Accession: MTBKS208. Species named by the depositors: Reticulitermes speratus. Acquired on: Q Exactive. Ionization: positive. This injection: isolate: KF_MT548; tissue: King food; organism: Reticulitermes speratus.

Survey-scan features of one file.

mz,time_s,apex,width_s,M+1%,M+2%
346.032,3455,3.5e4,66,-,-
311.294,3460,2.4e4,61,-,-
273.206,3466,2.8e4,220,-,-
304.225,3469,7.6e4,15,-,-
228.232,3469,6.2e4,157,-,-
403.111,3470,2.2e4,10,-,-
334.222,3476,2.6e4,50,-,-
374.290,3477,2.2e4,13,-,-
304.307,3479,6.4e4,15,-,-
304.298,3479,5.5e4,25,-,-
304.203,3479,3.0e4,13,-,-
266.233,3479,2.8e4,17,-,-
290.231,3481,2.1e4,54,-,-
278.102,3483,2.1e4,87,-,-
299.185,3484,2.2e4,30,-,-
393.066,3486,3.5e4,24,-,-
317.875,3488,2.6e4,74,-,-
535.752,3488,2.2e4,12,-,-
248.149,3490,4.7e4,156,-,-
305.269,3490,3.8e4,10,-,-
267.159,3490,3.3e4,39,-,-
287.200,3490,3.2e4,117,-,-
631.963,3490,2.5e4,61,-,-
229.180,3490,2.3e4,112,-,-
259.154,3490,2.2e4,63,-,-
332.279,3492,3.8e4,111,-,-
528.874,3492,2.7e4,63,-,-
249.148,3492,2.2e4,39,-,-
746.563,3492,2.2e4,68,-,-
626.776,3493,2.9e4,21,-,-
598.807,3493,2.8e4,19,-,-
311.856,3493,2.6e4,146,-,-
463.229,3493,2.2e4,132,-,-
372.126,3494,4.2e4,109,-,-
427.378,3494,3.6e4,39,-,-
686.834,3494,2.2e4,27,-,-
466.851,3496,2.2e4,22,-,-
615.911,3496,2.1e4,22,-,-
395.892,3498,2.1e4,40,-,-
528.905,3500,2.5e4,95,-,-
